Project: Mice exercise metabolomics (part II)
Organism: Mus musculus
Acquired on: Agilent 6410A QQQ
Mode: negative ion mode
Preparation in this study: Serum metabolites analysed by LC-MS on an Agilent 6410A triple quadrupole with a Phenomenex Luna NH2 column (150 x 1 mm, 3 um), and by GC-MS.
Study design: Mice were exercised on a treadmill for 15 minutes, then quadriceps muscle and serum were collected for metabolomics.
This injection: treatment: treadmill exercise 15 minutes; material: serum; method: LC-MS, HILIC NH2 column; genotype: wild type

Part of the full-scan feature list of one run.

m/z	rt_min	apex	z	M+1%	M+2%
157.132	0.16	2.7e3	-	-	-
234.931	0.16	9.6e2	-	-	-
136.901	0.16	9.1e2	-	-	-
325.028	0.17	1.7e3	-	-	-
312.916	0.17	1.2e3	-	-	-
261.066	0.21	3.6e3	-	-	-
982.996	0.26	2.9e3	-	-	-
1040.039	0.26	2.7e3	1	40	-
958.972	0.26	2.5e3	-	-	-
233.925	0.26	1.3e3	-	-	-
1031.982	0.26	1.2e3	-	-	-
982.018	0.27	2.5e3	-	-	-
141.019	0.27	1.3e3	-	-	-
233.004	0.27	1.0e3	-	-	-
209.066	0.29	9.8e2	-	-	-
280.987	0.31	8.7e2	-	-	-
171.141	0.32	1.7e3	-	-	-
180.992	0.32	9.4e2	-	-	-
134.896	0.34	2.1e3	-	-	-
227.201	0.34	1.3e3	-	-	-
154.949	0.36	2.9e3	-	-	-
271.090	0.36	1.1e3	-	-	-
234.923	0.37	9.8e2	-	-	-
121.032	0.39	1.1e3	-	-	-
287.914	0.39	9.0e2	-	-	-
330.083	0.41	9.6e2	-	-	-
274.054	0.42	1.6e3	-	-	-
209.070	0.42	1.3e3	-	-	-
336.901	0.42	9.1e2	-	-	-
136.938	0.44	9.5e2	-	-	-
209.936	0.46	1.4e3	-	-	-
199.806	0.47	1.2e3	-	-	-
288.911	0.49	2.2e3	-	-	-
325.022	0.49	1.6e3	-	-	-
283.266	0.51	3.7e3	-	-	-
197.810	0.51	2.1e3	-	-	-
199.171	0.52	8.3e2	-	-	-
256.238	0.57	1.6e3	-	-	-
284.274	0.57	1.1e3	-	-	-
177.043	0.59	1.3e3	-	-	-
855.979	0.59	8.7e2	-	-	-
258.923	0.61	2.3e3	-	-	-
241.218	0.62	8.6e2	-	-	-
115.079	0.66	1.7e3	-	-	-
227.202	0.67	1.2e3	-	-	-
327.018	0.67	8.4e2	-	-	-
234.925	0.69	1.1e3	-	-	-
176.047	0.74	3.0e3	-	-	-
199.172	0.74	1.3e3	-	-	-
160.843	0.74	9.7e2	-	-	-
233.924	0.74	9.6e2	-	-	-
330.976	0.79	8.6e2	-	-	-
194.908	0.81	1.6e3	-	-	-
312.910	0.82	1.9e3	-	-	-
234.005	0.82	1.0e3	-	-	-
316.065	0.84	9.6e2	-	-	-
162.845	0.86	8.4e2	-	-	-
210.936	0.89	3.8e3	-	-	-
225.086	0.89	8.8e2	-	-	-
171.140	0.91	1.9e3	-	-	-
162.840	0.91	8.9e2	-	-	-
276.050	0.91	8.7e2	-	-	-
339.036	0.92	1.7e3	-	-	-
194.909	0.92	1.6e3	-	-	-
209.072	0.92	1.1e3	-	-	-
280.990	0.92	1.0e3	-	-	-
326.035	0.92	8.6e2	-	-	-
141.019	0.94	1.1e3	-	-	-
136.941	0.94	8.9e2	-	-	-
284.269	0.96	9.1e2	-	-	-
325.022	0.97	1.7e3	-	-	-
271.087	0.97	1.2e3	-	-	-
160.844	0.97	8.9e2	-	-	-
176.049	0.99	2.4e3	-	-	-
241.222	0.99	9.2e2	-	-	-
274.055	1.02	1.8e3	-	-	-
195.813	1.02	1.7e3	-	-	-
233.000	1.02	1.0e3	-	-	-
225.082	1.02	8.7e2	-	-	-
330.084	1.02	8.5e2	-	-	-
314.906	1.04	1.0e3	-	-	-
230.987	1.06	1.2e3	-	-	-
336.899	1.06	1.0e3	-	-	-
325.026	1.07	1.7e3	-	-	-
330.920	1.09	1.3e3	-	-	-
280.986	1.09	1.2e3	-	-	-
256.239	1.11	1.5e3	-	-	-
209.067	1.12	1.1e3	-	-	-
241.219	1.12	9.4e2	-	-	-
417.074	1.14	1.9e3	-	-	-
345.090	1.17	1.3e3	-	-	-
276.052	1.17	9.5e2	-	-	-
136.894	1.19	9.5e2	-	-	-
176.046	1.21	2.4e3	-	-	-
197.811	1.21	1.7e3	-	-	-
248.044	1.22	2.2e3	-	-	-
180.992	1.22	9.9e2	-	-	-
211.067	1.22	8.4e2	-	-	-
287.914	1.27	9.6e2	-	-	-
250.985	1.27	8.6e2	-	-	-
